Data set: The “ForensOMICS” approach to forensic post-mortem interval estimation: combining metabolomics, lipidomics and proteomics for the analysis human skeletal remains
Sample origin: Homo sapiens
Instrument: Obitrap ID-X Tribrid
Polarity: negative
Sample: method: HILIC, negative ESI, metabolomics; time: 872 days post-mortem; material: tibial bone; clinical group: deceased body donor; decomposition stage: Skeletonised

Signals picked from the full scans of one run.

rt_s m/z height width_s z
110 473.172 2.3e5 5 -
110 446.326 2.2e5 7 -
110 541.160 2.2e5 6 -
110 373.043 1.8e5 8 -
110 403.208 1.8e5 9 -
110 573.417 1.8e5 8 -
110 653.174 1.7e5 7 -
110 411.214 1.7e5 8 -
110 633.147 1.5e5 4 -
110 693.454 1.4e5 4 -
110 565.336 1.4e5 8 -
110 739.397 1.3e5 5 -
110 561.414 1.2e5 8 -
110 596.453 1.2e5 14 -
110 625.143 1.1e5 6 -
110 672.453 9.5e4 5 -
110 403.169 9.4e4 3 -
110 609.147 9.1e4 5 -
110 440.996 8.1e4 3 -
110 453.924 7.7e4 4 -
110 647.396 7.2e4 3 -
110 765.412 2.5e5 7 -
110 835.413 2.1e5 4 -
110 623.398 2.0e5 5 -
110 565.160 1.8e5 5 -
110 655.414 1.4e5 6 -
110 783.423 1.3e5 5 -
110 689.420 1.2e5 8 -
110 903.400 1.1e5 4 -
110 369.167 1.1e5 5 -
110 519.215 9.0e4 7 -
110 537.165 8.7e4 5 -
110 389.250 8.3e4 6 -
110 807.385 6.9e4 4 -
110 691.476 6.5e4 10 -
110 415.305 6.2e4 5 -
111 387.213 2.9e5 11 -
111 515.162 2.9e5 5 1
111 569.191 2.7e5 4 -
111 396.310 2.3e5 12 -
111 531.157 2.1e5 6 -
111 673.423 2.0e5 5 1
111 451.227 1.8e5 7 -
111 398.201 1.8e5 6 -
111 407.201 1.8e5 4 -
111 372.237 1.6e5 8 -
111 757.581 1.5e5 9 -
111 407.278 1.4e5 7 -
111 384.243 1.4e5 8 -
111 769.443 1.4e5 12 -
111 705.165 1.4e5 4 -
111 637.179 1.3e5 4 -
111 428.308 1.2e5 12 -
111 413.229 1.2e5 12 -
111 817.581 1.1e5 8 -
111 437.154 9.5e4 4 -
111 651.133 9.4e4 5 -
111 608.487 9.0e4 6 -
111 463.304 9.0e4 16 -
111 487.001 8.8e4 4 -
111 698.521 8.6e4 6 -
111 421.159 7.5e4 4 -
111 592.430 7.4e4 5 -
111 696.413 7.0e4 5 -
111 390.300 7.0e4 4 -
111 465.185 2.8e5 6 -
111 625.410 2.0e5 8 -
111 671.450 1.8e5 13 -
111 673.465 1.6e5 17 1
111 817.404 1.6e5 5 -
111 609.413 1.4e5 12 -
111 405.224 1.4e5 7 -
111 455.201 1.2e5 4 -
111 398.326 1.2e5 13 -
111 611.396 1.0e5 8 -
111 983.673 1.0e5 9 -
111 1017.655 9.6e4 7 -
111 593.442 9.3e4 4 -
111 981.654 8.9e4 6 -
111 571.401 8.7e4 7 -
111 505.351 8.4e4 6 -
111 382.206 7.8e4 11 -
111 353.173 7.7e4 8 -
111 739.571 5.6e4 10 -
112 628.426 2.9e5 10 -
112 430.315 2.8e5 8 -
112 749.417 2.7e5 5 1
112 741.587 2.3e5 10 1
112 583.149 2.2e5 5 -
112 965.662 2.1e5 8 -
112 751.433 2.0e5 5 1
112 535.362 1.9e5 9 -
112 533.173 1.8e5 4 -
112 517.178 1.8e5 3 -
112 451.305 1.8e5 21 -
112 360.220 1.5e5 9 -
112 619.474 1.5e5 7 -
112 766.416 1.3e5 5 -
112 819.420 1.0e5 5 -
112 429.224 1.0e5 8 -
112 435.309 9.4e4 4 -
112 723.402 8.5e4 4 -
112 939.649 7.3e4 8 -
112 409.256 6.3e4 3 -
112 715.536 6.1e4 5 -
112 949.667 2.3e5 8 -
112 591.429 1.8e5 6 -
112 380.191 1.6e5 7 -
112 679.452 1.2e5 6 -
112 409.236 1.2e5 3 -
112 963.647 1.1e5 9 -
112 566.405 1.0e5 8 -
112 388.217 9.5e4 11 -
112 785.438 8.9e4 4 -
112 1019.670 8.9e4 6 -
112 421.294 8.2e4 15 -
112 485.277 7.9e4 6 -
112 383.295 7.3e4 3 -
113 359.186 1.5e5 11 -
114 412.341 1.5e5 9 -
114 670.412 1.1e5 8 -
114 377.172 8.9e4 7 -
114 436.304 8.3e4 3 -
114 999.646 7.5e4 4 -
114 370.267 6.5e4 4 -
114 381.187 5.8e4 4 -
114 644.496 1.9e5 11 -
114 645.411 1.7e5 4 -
114 966.666 1.2e5 9 -
114 660.398 1.1e5 3 -
114 496.273 8.8e4 7 -
114 607.399 8.8e4 8 -
114 373.257 8.6e4 4 -
114 801.587 6.5e4 4 -
115 566.449 2.8e5 9 -
115 663.422 2.0e5 9 -
115 947.653 1.8e5 9 -
115 659.397 1.5e5 11 -
115 933.671 1.3e5 10 -
115 643.399 1.2e5 4 -
115 586.475 1.2e5 9 -
115 570.480 1.0e5 7 -
115 550.409 9.3e4 8 -
115 575.433 8.1e4 6 -
115 744.605 7.0e4 6 -
116 393.170 3.0e5 7 -
116 637.412 2.5e5 5 1
116 661.408 2.1e5 6 -
116 372.253 2.1e5 7 -
116 658.473 1.7e5 11 -
116 393.136 1.4e5 7 -
116 441.250 1.3e5 9 -
116 396.199 1.1e5 6 -
116 523.362 1.0e5 8 -
116 941.666 1.0e5 8 -
116 373.222 8.5e4 5 -
116 411.146 7.7e4 6 -
116 617.444 2.5e5 4 -
116 585.416 2.3e5 12 -
116 619.400 1.8e5 4 -
116 638.461 1.6e5 15 -
116 447.062 1.4e5 7 -
116 379.283 1.0e5 10 -
116 389.229 8.6e4 12 -
116 380.279 5.8e4 6 -
117 409.294 2.5e5 15 -
117 950.672 1.3e5 8 -
117 952.688 1.2e5 6 -
117 652.436 7.6e4 4 -
117 369.179 7.5e4 8 -
117 579.461 6.4e4 4 -
117 569.476 2.7e5 6 -
117 967.677 2.5e5 11 1
117 585.471 2.4e5 7 -
117 743.601 1.1e5 13 -
117 371.064 9.7e4 7 -
117 548.395 8.1e4 6 -
117 936.691 7.6e4 4 -
117 412.284 7.5e4 2 -
117 577.446 6.6e4 3 -
117 522.378 6.3e4 6 -
117 594.439 6.3e4 9 -
117 552.424 5.8e4 5 -
117 1035.664 5.8e4 3 -
118 441.320 2.3e5 16 -
118 373.201 1.9e5 7 -
118 472.308 1.8e5 6 -
118 479.336 1.5e5 17 -
118 449.191 1.5e5 8 -
118 445.335 1.3e5 8 -
118 484.363 1.1e5 14 -
118 440.336 1.1e5 14 -
118 382.303 1.1e5 7 -
118 959.677 1.0e5 7 -
118 712.572 8.6e4 4 -
118 499.362 8.1e4 5 -
118 391.283 7.5e4 6 -
118 477.320 7.3e4 6 -
118 457.352 7.1e4 3 -
118 452.336 6.9e4 17 -
118 369.157 6.2e4 5 -
118 536.393 4.9e4 4 -
118 685.461 2.8e5 7 1
118 675.481 2.8e5 8 1
118 599.434 2.4e5 4 1
118 951.682 2.1e5 10 -
118 480.277 2.0e5 8 -
118 424.284 1.4e5 7 -
118 399.310 1.3e5 15 -
118 1037.678 9.8e4 3 -
118 478.352 5.4e4 7 -
119 969.693 2.9e5 5 -
119 498.287 2.7e5 7 1
119 367.231 2.3e5 5 -
119 985.688 2.1e5 4 1
119 395.151 2.1e5 9 -
119 444.277 1.6e5 5 -
119 708.547 1.3e5 2 -
119 652.513 1.3e5 13 -
119 376.284 1.1e5 7 -
119 935.682 1.1e5 24 -
119 717.550 1.1e5 5 -
119 684.486 9.8e4 4 -
119 482.292 9.6e4 11 -
119 407.240 9.6e4 9 -
119 398.289 7.8e4 6 -
119 699.477 7.8e4 5 -
119 360.274 7.1e4 5 -
119 524.394 6.7e4 6 -
119 760.601 6.3e4 7 -
119 581.477 6.3e4 6 -
119 534.414 5.6e4 5 -
120 953.698 2.7e5 6 1
120 413.162 2.6e5 5 1
120 635.432 1.9e5 5 -
120 654.500 1.6e5 6 -
120 944.686 1.6e5 4 -
120 937.699 1.5e5 6 1
120 733.425 1.4e5 6 -
120 398.268 1.3e5 6 1
120 356.243 1.1e5 5 -
120 431.240 9.8e4 4 -
120 612.373 9.5e4 10 -
120 785.438 9.4e4 5 -
120 448.313 8.7e4 7 -
120 1022.689 7.2e4 6 -
120 376.232 1.9e5 6 -
120 407.185 1.5e5 5 -
120 669.530 1.2e5 7 -
120 917.668 1.0e5 7 -
120 755.465 9.2e4 6 -
120 1023.701 8.3e4 4 -
120 355.201 8.2e4 7 -
120 387.285 7.8e4 3 -
120 421.306 7.2e4 2 -
120 636.518 6.7e4 3 -
120 679.444 6.4e4 5 -
120 497.026 4.8e4 5 -
121 677.497 2.4e5 7 1
121 356.287 1.9e5 10 -
121 454.352 1.8e5 11 -
121 525.377 1.6e5 12 1
121 407.315 1.4e5 9 -
121 759.596 1.3e5 7 -
121 970.698 1.1e5 6 -
121 583.492 1.1e5 6 -
121 688.515 1.1e5 11 -
121 352.214 1.0e5 6 -
121 692.474 7.5e4 6 -
121 390.259 2.2e5 6 -
121 719.447 2.0e5 6 -
121 943.682 1.8e5 7 -
121 394.273 1.6e5 6 -
121 425.288 1.5e5 10 -
121 428.281 1.4e5 7 -
121 391.246 1.3e5 11 -
121 415.245 1.3e5 10 -
121 395.362 9.5e4 6 -
121 497.382 9.1e4 7 -
121 427.341 7.8e4 3 -
121 454.323 6.8e4 11 -
122 714.529 2.5e5 5 -
122 451.341 2.5e5 19 -
122 456.238 1.0e5 3 -
122 527.394 9.3e4 8 -
122 463.305 7.1e4 5 -
122 648.482 7.0e4 5 -
122 955.714 2.6e5 6 1
122 666.529 2.5e5 5 -
122 387.252 1.8e5 10 -
122 681.464 1.5e5 16 -
122 691.438 1.5e5 10 -
122 698.533 1.4e5 5 1
122 650.534 1.4e5 8 -
122 373.190 1.1e5 12 -
122 375.201 1.0e5 8 -
122 368.315 9.9e4 7 -
122 680.545 9.3e4 9 -
122 385.294 9.2e4 11 -
122 412.284 8.6e4 3 -
122 586.445 6.2e4 7 -
123 655.512 1.7e5 5 -
123 390.299 1.6e5 7 -
123 787.525 1.4e5 3 -
123 973.708 1.3e5 5 -
123 596.999 1.3e5 4 -
123 358.221 1.2e5 13 -
123 424.341 9.7e4 9 -
123 438.356 8.6e4 3 -
123 763.573 5.1e4 5 -
124 939.719 1.9e5 6 -
124 383.278 1.6e5 13 -
124 1009.725 1.0e5 6 -
124 414.320 1.0e5 10 -
124 701.553 2.9e5 6 1
124 353.214 2.4e5 6 -
124 945.697 2.0e5 6 1
124 626.496 1.6e5 9 -
124 381.245 1.6e5 5 -
124 641.478 1.5e5 5 -
124 674.535 1.5e5 9 -
124 927.689 1.4e5 10 -
124 1025.716 1.4e5 6 -
124 413.325 1.1e5 19 -
124 692.544 1.1e5 11 -
124 435.308 1.0e5 12 -
124 747.576 7.1e4 8 -
125 657.528 1.7e5 13 -
125 373.273 1.5e5 15 -
125 706.472 1.4e5 8 -
125 655.550 1.2e5 9 -
125 469.370 8.2e4 18 -
125 685.497 7.9e4 9 -
125 571.492 2.6e5 7 1
125 450.357 2.4e5 11 -
125 669.504 1.3e5 7 -
125 690.530 1.1e5 14 -
125 385.238 1.0e5 8 -
125 463.340 9.5e4 4 -
126 625.517 2.8e5 5 -
126 469.282 2.5e5 6 -
126 409.330 2.3e5 12 -
126 640.549 1.8e5 5 -
126 919.685 1.6e5 42 -
126 513.308 1.6e5 5 -
126 396.319 1.4e5 4 -
126 358.258 1.4e5 11 -
126 409.306 1.3e5 4 -
126 365.268 1.3e5 14 -
126 377.234 1.3e5 5 -
126 604.706 1.1e5 4 -
126 912.655 1.1e5 8 -
126 406.258 1.1e5 10 -
126 612.519 1.1e5 6 -
126 903.687 1.1e5 10 -
126 417.299 9.6e4 5 -
126 395.290 7.2e4 4 -
126 394.294 7.1e4 4 -
126 603.693 2.8e5 6 -
126 595.396 2.6e5 6 -
126 466.298 2.6e5 6 -
126 382.294 2.1e5 5 -
126 959.727 2.1e5 7 1
126 485.311 2.0e5 12 -
126 526.409 1.7e5 6 -
126 937.737 1.5e5 6 1
126 639.445 1.5e5 13 -
126 371.257 1.5e5 11 -
126 368.278 1.4e5 7 -
126 627.520 1.4e5 4 1
126 673.428 1.3e5 9 -
126 364.223 1.2e5 2 -
126 386.290 1.2e5 4 -
126 1005.721 1.0e5 6 -
126 596.390 1.0e5 6 -
126 651.505 9.9e4 8 -
126 664.549 9.9e4 5 -
126 748.544 9.1e4 4 -
126 463.288 8.4e4 8 -
126 415.304 8.0e4 6 -
126 494.287 7.1e4 4 -
126 379.283 7.0e4 4 -
127 947.711 2.0e5 8 1
127 608.485 1.8e5 12 -
127 551.393 1.8e5 11 -
127 397.234 1.7e5 6 -
127 611.524 1.4e5 5 -
127 377.245 1.3e5 6 -
127 421.242 1.1e5 6 -
127 1079.726 1.1e5 9 -
127 608.289 1.1e5 9 -
127 496.399 1.0e5 8 -
127 923.716 9.8e4 3 -
127 527.393 8.0e4 8 -
127 432.309 5.7e4 9 -
128 683.476 2.6e5 9 1
128 705.466 2.6e5 8 -
128 429.215 2.5e5 10 1
128 382.331 1.8e5 9 -
128 379.241 1.5e5 10 -
